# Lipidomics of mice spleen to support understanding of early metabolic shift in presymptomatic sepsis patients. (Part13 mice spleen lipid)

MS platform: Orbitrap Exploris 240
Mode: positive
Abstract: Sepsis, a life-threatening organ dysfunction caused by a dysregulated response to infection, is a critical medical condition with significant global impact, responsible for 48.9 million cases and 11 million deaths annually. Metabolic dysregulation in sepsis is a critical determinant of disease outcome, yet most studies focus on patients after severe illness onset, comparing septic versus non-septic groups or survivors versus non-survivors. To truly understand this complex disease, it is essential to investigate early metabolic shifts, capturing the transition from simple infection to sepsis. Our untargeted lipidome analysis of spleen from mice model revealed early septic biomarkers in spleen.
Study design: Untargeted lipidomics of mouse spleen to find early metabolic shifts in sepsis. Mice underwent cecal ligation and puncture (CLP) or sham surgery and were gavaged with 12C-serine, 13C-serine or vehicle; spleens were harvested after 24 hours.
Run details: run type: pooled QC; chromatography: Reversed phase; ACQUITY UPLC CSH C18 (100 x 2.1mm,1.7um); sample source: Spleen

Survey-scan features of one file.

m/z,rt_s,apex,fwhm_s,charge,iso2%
721.507,637,1.1e6,6,-,-
694.497,637,9.2e5,5,-,-
796.577,637,8.8e5,10,-,-
1348.891,637,7.1e5,4,-,-
685.436,638,6.9e6,8,1,-
701.410,638,5.8e6,8,1,16
744.554,638,2.9e6,14,1,14
1101.266,638,2.3e6,12,-,-
818.279,638,1.4e6,20,1,-
1402.002,638,1.3e6,5,-,-
683.491,638,9.2e5,6,-,-
797.625,639,2.5e6,12,-,-
748.585,639,3.3e6,10,-,-
810.602,639,7.2e5,14,1,-
930.248,639,5.3e5,4,-,-
735.573,639,5.1e5,5,-,-
1061.345,639,4.8e5,3,-,-
982.312,640,9.0e5,5,-,-
297.082,640,5.7e5,122,-,-
794.569,641,6.0e6,11,1,-
796.621,641,4.4e6,12,-,-
951.200,641,8.7e5,8,-,-
1050.200,641,8.1e5,6,-,-
537.535,641,6.4e5,7,-,-
684.204,641,7.3e5,8,1,-
820.622,643,1.0e6,14,-,-
880.246,643,8.7e5,9,1,-
1011.251,643,5.1e5,8,-,-
936.305,643,5.0e5,8,-,-
630.193,643,4.8e5,23,-,-
1040.304,644,2.2e6,6,1,87
1005.166,644,5.3e5,10,1,96
950.200,645,1.0e6,12,-,-
1195.221,645,8.6e5,41,-,-
1013.262,645,2.8e6,8,1,53
1012.261,645,2.7e6,8,-,-
878.245,645,1.2e6,10,-,-
949.200,645,1.0e6,10,-,-
821.626,645,6.1e5,12,-,-
540.535,646,7.0e5,9,1,-
224.128,647,9.2e5,152,-,-
744.590,648,8.1e5,14,-,-
775.604,652,9.5e5,24,1,-
863.252,654,2.6e6,10,-,-
866.249,654,7.0e5,9,-,-
817.193,655,1.2e6,11,1,-
876.267,655,9.2e5,11,-,-
822.637,656,2.8e6,14,1,-
855.150,656,1.3e6,10,1,65
910.217,656,1.2e6,13,1,88
742.573,656,7.4e5,13,-,-
862.251,656,3.1e6,9,-,-
1040.331,656,8.3e5,25,-,-
864.250,657,2.1e6,10,1,-
774.601,657,1.9e6,21,-,-
819.193,657,7.3e5,12,1,-
877.268,657,7.3e5,11,-,-
1104.170,658,1.6e6,16,1,105
634.541,658,1.5e6,11,1,13
837.620,658,5.8e5,11,-,-
1162.231,658,8.0e5,13,-,-
776.234,658,6.0e5,6,-,-
639.496,659,7.9e5,10,1,-
766.536,659,7.2e5,10,1,-
836.617,660,9.3e5,12,-,-
655.470,660,7.0e5,9,-,-
1107.170,661,1.2e6,16,1,-
1163.231,661,5.6e5,13,1,33
1132.201,661,5.3e5,14,1,90
878.245,662,4.4e6,11,1,68
746.562,662,1.7e6,11,1,-
794.607,662,8.9e5,12,1,-
1161.233,662,8.1e5,13,-,-
1160.232,662,6.6e5,14,-,-
801.162,664,5.8e5,9,-,-
774.540,665,7.7e5,11,1,-
1178.187,666,5.9e5,12,1,-
798.541,666,4.9e5,13,-,-
1071.218,666,4.8e5,11,-,-
749.616,668,1.0e6,14,1,-
774.253,668,5.6e6,11,1,55
670.188,669,4.3e6,10,1,47
972.203,669,1.3e6,10,-,-
1105.263,669,8.1e5,24,-,-
968.206,670,4.8e6,10,1,83
768.589,670,9.9e5,16,1,-
996.237,670,6.2e5,12,1,-
971.204,671,2.5e6,10,-,-
1024.268,671,7.0e5,10,1,62
973.204,671,5.4e5,11,1,-
720.294,671,4.8e5,10,-,-
1100.266,672,4.5e6,24,1,99
1089.249,672,1.0e6,23,1,35
1067.132,672,6.9e5,26,-,-
1086.250,673,1.7e6,23,1,102
1072.235,673,4.4e6,20,1,88
1066.135,673,7.4e5,24,-,-
1068.132,674,4.9e5,16,1,-
1065.133,675,6.8e5,23,-,-
1152.303,677,6.1e5,12,1,24
838.632,677,1.8e6,20,1,17
1148.306,677,1.4e6,11,1,109
824.616,679,1.1e6,14,1,17
1225.324,681,1.0e6,14,1,35
851.252,682,1.1e6,60,1,42
778.573,683,2.0e6,29,-,-
1222.325,683,1.2e6,14,1,-
818.194,685,1.8e6,11,-,-
779.578,685,9.3e5,32,-,-
862.251,686,3.2e6,13,1,69
855.149,687,2.7e6,12,1,66
817.193,687,2.4e6,11,-,-
819.193,687,1.7e6,11,1,30
876.267,687,6.9e5,13,-,-
877.268,687,6.3e5,13,-,-
772.621,692,2.3e6,20,-,-
1058.256,693,2.1e6,13,1,97
773.625,694,1.2e6,19,1,-
879.246,695,5.7e5,11,1,41
1116.319,695,4.8e5,10,1,-
797.625,695,2.5e6,15,1,-
754.575,696,1.5e6,13,1,14
878.245,696,6.2e5,9,-,-
796.622,697,5.1e6,15,-,-
984.237,698,6.2e6,13,1,88
1040.294,698,6.2e5,9,1,87
1013.266,699,5.7e5,17,-,-
774.253,700,5.1e6,19,1,57
822.637,701,8.2e5,16,-,-
1014.264,701,5.4e5,18,1,-
802.285,701,4.7e5,11,1,58
1100.266,704,3.3e6,19,1,94
1104.174,704,8.8e5,20,1,97
1161.233,704,5.0e5,19,1,61
663.454,705,1.4e6,14,1,12
1088.249,705,1.0e6,19,1,41
1148.307,705,6.3e5,14,-,-
1149.307,707,7.6e5,13,1,64
1120.221,707,5.8e5,16,-,-
702.544,707,2.4e6,15,1,-
708.512,707,9.4e5,10,1,16
1072.234,708,3.2e6,16,1,91
800.617,708,8.3e5,15,1,16
794.569,709,1.5e6,12,1,17
780.590,709,7.6e5,15,1,-
1066.134,710,5.0e5,20,1,62
1118.222,711,5.5e5,15,1,-
770.570,711,2.8e6,12,1,-
1086.249,712,1.0e6,21,1,-
960.361,714,8.4e5,10,1,73
1162.292,715,6.8e5,10,1,-
1134.255,717,1.9e6,12,1,107
1190.316,717,1.2e6,12,1,-
775.543,718,5.6e5,13,-,-
838.632,719,4.7e6,14,1,17
1165.286,719,5.4e5,10,1,-
774.540,720,1.2e6,12,-,-
1132.331,720,1.1e6,12,1,89
1076.272,721,1.1e6,12,1,93
728.229,724,1.7e6,11,1,49
788.269,724,3.1e6,10,1,58
773.625,724,9.2e5,16,1,-
759.638,726,5.0e6,13,1,-
785.653,726,1.6e6,13,1,-
949.200,727,1.0e6,11,-,-
992.185,727,7.8e5,10,1,27
1005.167,728,2.7e6,11,1,97
990.189,728,8.7e5,11,-,-
951.199,728,8.1e5,10,1,39
728.560,728,5.5e5,24,1,-
1014.267,728,6.5e6,12,1,33
1026.282,728,3.1e6,12,1,94
778.575,728,2.5e6,12,1,-
1040.297,728,2.3e6,14,1,93
772.621,728,1.7e6,16,-,-
950.201,729,8.4e5,11,-,-
782.569,729,6.7e5,12,1,-
704.559,729,5.9e5,16,-,-
991.183,730,1.0e6,11,-,-
964.301,730,6.9e5,13,-,-
989.184,730,6.2e5,10,-,-
712.289,730,5.1e5,12,1,54
1011.250,731,7.3e5,10,-,-
784.582,731,6.7e5,14,-,-
1010.250,731,5.0e5,10,-,-
1009.165,732,1.4e6,14,1,-
937.270,732,9.1e5,9,1,43
936.270,732,8.1e5,10,-,-
965.302,734,6.2e5,12,-,-
966.309,735,6.8e5,20,-,-
1011.167,735,6.6e5,14,1,32
1100.266,736,4.2e6,13,1,90
740.266,736,3.0e6,11,1,-
1072.234,736,2.2e6,12,1,88
1086.249,736,1.2e6,12,1,87
1148.308,736,7.0e5,15,1,107
1163.286,738,1.0e6,13,1,64
1134.254,739,4.5e6,11,1,103
1151.306,739,5.5e5,12,1,-
1176.293,739,4.8e5,12,1,105
610.221,739,2.8e6,11,1,43
1190.316,739,1.7e6,11,1,105
742.264,739,1.5e6,10,1,32
1162.285,740,9.3e5,14,-,-
622.221,741,5.0e5,11,-,-
837.256,745,5.4e5,13,1,-
834.260,745,1.4e6,16,-,-
836.258,747,9.2e5,15,-,-
835.260,749,1.1e6,15,-,-
938.285,750,2.4e6,11,-,-
1010.326,750,1.2e6,10,1,107
818.211,751,9.7e5,12,-,-
937.345,752,1.5e6,12,-,-
1030.173,752,5.1e5,15,1,-
940.283,753,2.0e6,11,1,33
728.558,753,1.3e6,13,-,-
791.625,753,5.2e5,7,-,-
754.575,753,2.4e6,12,-,-
268.978,753,1.2e6,12,-,-
894.148,753,7.1e5,11,-,-
300.062,753,5.5e5,9,-,-
225.043,753,5.4e5,11,-,-
1103.265,754,2.6e6,12,-,-
816.215,754,2.4e6,10,1,-
952.360,754,2.0e6,12,-,-
1072.234,754,1.6e6,13,-,-
203.086,754,1.4e6,10,-,-
938.342,754,8.6e5,10,1,-
634.541,754,6.6e5,10,-,-
899.294,755,4.3e6,10,1,-
935.347,755,3.5e6,12,1,-
815.213,755,2.5e6,12,-,-
790.623,755,2.3e6,28,-,-
939.285,755,2.3e6,11,-,-
1073.238,755,1.8e6,12,1,71
359.028,755,1.5e6,12,1,-
894.389,755,1.5e6,12,-,-
933.324,755,1.4e6,13,-,-
915.230,755,1.3e6,15,1,31
906.315,755,1.0e6,9,1,65
285.010,755,7.2e5,12,-,-
1029.177,755,6.5e5,12,-,-
1028.177,755,6.1e5,12,-,-
299.062,755,1.9e6,12,-,-
919.310,755,1.4e6,11,-,-
833.652,755,8.9e5,10,-,-
729.564,755,6.7e5,12,-,-
308.026,755,6.5e5,9,-,-
223.328,755,4.9e5,12,-,-
1100.265,756,4.4e6,11,-,-
355.070,756,2.4e6,12,1,-
1086.247,756,9.6e5,11,1,83
894.446,756,8.7e5,10,-,-
445.120,756,7.1e5,15,1,-
810.598,756,6.9e5,13,1,-
223.078,756,6.7e5,10,-,-
281.051,756,6.4e5,10,-,-
415.037,756,5.5e5,8,-,-
1101.267,757,5.1e6,12,1,-
934.346,757,4.0e6,11,-,-
894.181,757,2.4e6,12,1,-
894.204,757,2.2e6,11,1,-
892.207,757,2.1e6,10,-,-
893.208,757,2.1e6,10,-,-
1104.262,757,1.9e6,10,1,23
755.581,757,1.2e6,12,1,-
429.089,757,7.5e5,9,1,-
814.679,757,6.6e5,12,-,-
1065.135,757,6.4e5,8,1,94
877.274,757,5.4e5,12,-,-
953.360,757,8.7e5,11,1,-
879.271,757,5.1e5,6,-,-
776.232,758,5.8e5,33,-,-
913.234,760,4.1e6,14,1,-
734.568,760,8.9e5,3,-,-
969.301,761,7.8e5,10,1,-
937.271,761,7.6e5,10,-,-
936.270,762,6.5e5,12,-,-
964.301,762,6.0e6,12,1,93
785.654,762,1.1e6,16,1,-
780.591,762,5.7e5,12,-,-
968.302,763,1.8e6,11,-,-
834.217,763,5.4e5,21,-,-
1046.296,767,8.5e5,13,-,-
1010.253,768,1.4e6,8,1,-
846.310,768,7.4e5,11,1,47
990.188,768,1.3e6,12,-,-
990.239,770,2.3e6,18,1,-
741.195,770,6.7e6,11,1,58
949.199,770,5.7e5,12,1,-
818.565,774,5.7e5,11,1,-
668.263,777,1.4e6,11,1,40
548.540,779,6.5e5,12,1,-
588.533,779,5.1e5,10,1,-
566.551,780,1.3e6,10,1,-
864.648,781,1.6e6,14,1,-
1026.283,784,6.3e6,8,1,82
1005.167,784,4.1e6,7,1,94
1016.266,784,3.5e6,9,1,20
990.192,784,3.3e6,6,-,-
989.186,784,2.4e6,6,-,-
1010.325,784,1.2e6,12,1,70
838.633,784,1.1e6,14,1,-
991.185,785,3.9e6,6,1,39
969.209,785,3.2e6,8,-,-
967.211,785,3.1e6,6,-,-
814.632,785,4.1e6,9,1,15
1087.251,785,1.9e6,6,1,59
877.160,785,1.1e6,7,1,67
1028.181,785,7.0e5,6,-,-
720.556,785,6.2e5,6,1,-
1050.153,785,6.2e5,6,-,-
1160.229,785,6.0e5,6,1,-
730.576,785,5.6e5,6,-,-
1101.267,786,6.3e6,9,1,-
1072.234,786,3.2e6,6,1,91
1049.210,786,2.7e6,6,1,-
1086.249,786,1.8e6,7,-,-
1150.307,786,1.4e6,6,1,30
1148.309,786,1.2e6,6,1,-
971.207,786,1.2e6,8,1,24
1105.266,786,1.1e6,7,1,-
1051.152,786,9.8e5,6,1,61
1065.133,786,7.9e5,6,1,103
1042.226,786,7.5e5,5,1,-
1029.181,786,7.5e5,5,-,-
891.210,786,6.7e5,5,-,-
1027.182,786,5.6e5,5,-,-
300.145,786,4.8e5,32,-,-
893.215,786,5.3e5,5,1,-
1118.223,787,1.8e6,5,1,94
1162.291,787,1.6e6,5,1,-
708.512,787,9.3e5,6,-,-
1282.213,787,4.9e5,4,-,-
1254.188,788,2.6e6,5,-,-
1176.294,788,1.2e6,5,1,104
953.265,788,1.1e6,4,-,-
1062.255,788,1.0e6,5,-,-
841.653,788,5.6e5,5,-,-
1284.212,788,5.5e5,5,-,-
1132.270,788,5.3e5,4,-,-
1117.230,788,5.0e5,5,-,-
610.541,788,6.1e6,5,1,8
1190.315,788,4.0e6,9,1,-
834.257,788,3.6e6,5,-,-
1255.189,788,3.5e6,5,1,72
1193.316,788,3.5e6,9,-,-
835.258,788,3.3e6,5,-,-
836.256,788,3.1e6,5,1,25
1058.255,788,3.0e6,6,1,88
615.496,788,2.6e6,4,1,-
802.285,788,1.4e6,3,-,-
1223.327,788,1.2e6,3,1,69
631.470,788,1.1e6,3,1,-
796.181,788,8.9e5,3,-,-
927.270,788,8.4e5,8,1,-
1196.311,788,5.0e5,3,-,-
482.405,788,5.0e5,9,-,-
651.146,789,4.0e6,3,1,63
1310.251,789,2.6e6,5,1,-
663.454,789,1.7e6,6,-,-
967.317,789,1.4e6,5,1,-
870.310,789,1.3e6,3,-,-
360.363,789,1.1e6,8,-,-
778.575,790,2.7e6,3,-,-
1113.334,791,7.0e6,6,-,-
225.043,791,3.1e6,5,-,-
268.581,791,3.0e6,5,-,-
1199.220,791,2.4e6,4,-,-
1073.113,792,6.9e6,5,-,-
360.029,792,5.4e6,4,-,-
1098.323,792,4.2e6,4,-,-
1057.287,792,4.0e6,5,-,-
268.082,792,3.9e6,5,-,-
268.331,792,3.2e6,5,-,-
268.572,792,2.9e6,6,-,-
227.451,792,2.6e6,5,-,-
824.652,792,2.5e6,6,-,-
341.018,792,2.4e6,5,-,-
371.101,792,5.6e6,5,1,-
1081.255,792,5.2e6,3,-,-
429.089,792,4.3e6,5,-,-
1106.335,792,4.2e6,5,-,-
308.026,792,3.5e6,5,-,-
445.120,792,3.4e6,5,-,-
268.822,792,2.7e6,3,-,-
268.831,792,2.5e6,5,-,-
281.051,792,2.4e6,5,-,-
227.022,792,2.1e6,5,-,-
266.999,792,1.9e6,4,-,-
268.072,792,1.7e6,6,-,-
834.614,792,1.6e6,7,-,-
1087.324,794,2.1e6,7,1,-
1027.283,794,6.1e6,8,1,47
1026.283,794,5.4e6,8,-,-
890.656,794,1.7e6,3,-,-
850.669,794,1.1e6,5,-,-
641.512,795,5.6e6,3,-,-
876.303,795,3.8e6,3,-,-
834.258,795,3.8e6,5,-,-
